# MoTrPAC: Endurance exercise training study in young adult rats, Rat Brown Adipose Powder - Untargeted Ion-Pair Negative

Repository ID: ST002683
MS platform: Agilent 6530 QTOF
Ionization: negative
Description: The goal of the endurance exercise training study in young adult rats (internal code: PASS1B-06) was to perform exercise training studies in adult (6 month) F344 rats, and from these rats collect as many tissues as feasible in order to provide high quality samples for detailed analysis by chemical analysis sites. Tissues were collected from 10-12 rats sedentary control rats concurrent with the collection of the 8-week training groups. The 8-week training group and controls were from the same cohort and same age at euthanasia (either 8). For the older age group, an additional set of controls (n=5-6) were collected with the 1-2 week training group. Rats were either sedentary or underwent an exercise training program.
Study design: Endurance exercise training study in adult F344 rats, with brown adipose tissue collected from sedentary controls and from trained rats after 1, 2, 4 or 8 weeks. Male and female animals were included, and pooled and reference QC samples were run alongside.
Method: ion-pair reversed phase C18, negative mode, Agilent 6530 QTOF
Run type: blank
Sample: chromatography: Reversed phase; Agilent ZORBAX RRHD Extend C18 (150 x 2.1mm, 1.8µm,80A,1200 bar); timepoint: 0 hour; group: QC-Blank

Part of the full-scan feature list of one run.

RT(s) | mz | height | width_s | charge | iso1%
673 | 98.956 | 1.6e3 | 9 | - | -
673 | 84.991 | 1.5e3 | 6 | - | -
674 | 1125.083 | 1.8e3 | 4 | - | -
675 | 966.002 | 2.5e3 | 3 | - | -
675 | 1051.945 | 1.9e3 | 4 | - | -
675 | 805.986 | 1.6e3 | 7 | - | -
675 | 1062.019 | 1.5e3 | 7 | - | -
676 | 62.988 | 3.7e3 | 10 | - | -
677 | 126.989 | 4.0e3 | 10 | - | -
677 | 112.986 | 2.5e3 | 8 | - | -
677 | 125.984 | 2.5e3 | 9 | - | -
677 | 162.982 | 1.7e3 | 8 | - | -
678 | 128.950 | 2.8e3 | 10 | - | -
678 | 186.983 | 1.7e3 | 5 | - | -
679 | 99.926 | 3.1e3 | 14 | - | -
679 | 259.001 | 2.5e3 | 8 | - | -
679 | 209.005 | 2.1e3 | 5 | - | -
680 | 1160.680 | 2.0e3 | 19 | - | -
681 | 990.724 | 3.3e3 | 16 | - | -
681 | 1038.019 | 3.2e3 | 20 | - | -
681 | 310.904 | 3.0e3 | 10 | - | -
682 | 953.042 | 3.0e3 | 14 | - | -
682 | 1122.998 | 2.7e3 | 23 | 1 | 31
682 | 565.130 | 2.1e3 | 7 | - | -
682 | 783.087 | 1.7e3 | 18 | - | -
683 | 395.882 | 3.5e3 | 11 | - | -
683 | 644.090 | 1.9e3 | 7 | - | -
683 | 899.021 | 1.6e3 | 10 | - | -
683 | 826.017 | 1.6e3 | 13 | - | -
684 | 565.837 | 3.6e3 | 13 | - | -
687 | 777.105 | 1.7e3 | 5 | - | -
687 | 862.083 | 1.7e3 | 5 | - | -
687 | 210.150 | 1.6e3 | 9 | - | -
687 | 607.148 | 1.5e3 | 5 | - | -
688 | 415.212 | 3.4e3 | 6 | - | -
688 | 437.195 | 2.1e3 | 5 | - | -
688 | 692.124 | 1.9e3 | 6 | - | -
688 | 143.108 | 1.7e3 | 5 | - | -
688 | 947.054 | 1.7e3 | 6 | - | -
688 | 125.988 | 1.6e3 | 10 | - | -
689 | 339.302 | 3.5e3 | 8 | 1 | 33
689 | 134.895 | 1.5e3 | 5 | - | -
691 | 162.999 | 2.0e3 | 9 | - | -
692 | 1052.036 | 3.1e3 | 7 | 1 | 25
692 | 1137.011 | 2.4e3 | 7 | 1 | 48
693 | 967.057 | 4.1e3 | 7 | 1 | 25
693 | 797.102 | 3.9e3 | 6 | 1 | 22
693 | 712.125 | 3.5e3 | 6 | 1 | 23
693 | 369.240 | 3.4e3 | 6 | 1 | 23
694 | 627.147 | 2.1e3 | 7 | - | -
700 | 343.260 | 3.2e3 | 6 | - | -
704 | 228.161 | 1.5e3 | 6 | - | -
705 | 380.033 | 1.9e3 | 9 | - | -
707 | 485.335 | 3.3e3 | 8 | - | -
710 | 259.002 | 2.4e3 | 21 | - | -
715 | 244.987 | 4.3e3 | 8 | - | -
715 | 180.990 | 2.7e3 | 11 | - | -
716 | 226.145 | 1.8e3 | 6 | - | -
718 | 352.245 | 1.6e3 | 35 | - | -
719 | 291.008 | 1.6e3 | 13 | - | -
720 | 357.312 | 3.3e3 | 7 | - | -
720 | 276.992 | 2.1e3 | 12 | - | -
720 | 808.598 | 1.5e3 | 21 | 1 | 56
721 | 509.190 | 2.2e3 | 9 | 1 | 35
724 | 990.723 | 3.6e3 | 5 | - | -
724 | 1075.701 | 3.0e3 | 5 | - | -
724 | 1160.677 | 2.4e3 | 5 | - | -
725 | 143.992 | 3.9e3 | 17 | - | -
726 | 545.016 | 2.6e3 | 8 | - | -
726 | 1069.684 | 2.0e3 | 16 | - | -
726 | 547.991 | 1.9e3 | 8 | - | -
726 | 1154.661 | 1.7e3 | 24 | - | -
726 | 469.025 | 1.5e3 | 14 | - | -
726 | 623.976 | 1.5e3 | 6 | - | -
727 | 541.974 | 4.1e3 | 6 | - | -
727 | 456.997 | 4.0e3 | 7 | - | -
727 | 380.941 | 3.7e3 | 6 | - | -
727 | 538.999 | 3.7e3 | 5 | - | -
727 | 459.970 | 3.6e3 | 5 | - | -
727 | 468.961 | 3.2e3 | 6 | - | -
727 | 386.958 | 2.1e3 | 8 | - | -
727 | 422.999 | 2.1e3 | 8 | - | -
727 | 419.955 | 2.0e3 | 6 | - | -
728 | 474.842 | 4.0e3 | 7 | - | -
728 | 234.977 | 3.3e3 | 21 | - | -
728 | 644.091 | 2.6e3 | 11 | - | -
728 | 808.030 | 2.5e3 | 10 | - | -
728 | 462.944 | 2.2e3 | 7 | - | -
728 | 501.958 | 2.0e3 | 5 | - | -
728 | 474.970 | 1.9e3 | 7 | - | -
728 | 471.935 | 1.9e3 | 10 | - | -
728 | 395.938 | 1.8e3 | 6 | - | -
728 | 383.918 | 1.8e3 | 6 | - | -
728 | 676.051 | 1.7e3 | 7 | - | -
728 | 893.007 | 1.7e3 | 8 | - | -
728 | 392.970 | 1.7e3 | 12 | - | -
728 | 978.690 | 1.7e3 | 9 | - | -
728 | 304.956 | 1.6e3 | 9 | - | -
728 | 626.949 | 1.5e3 | 4 | - | -
729 | 559.820 | 4.6e3 | 8 | - | -
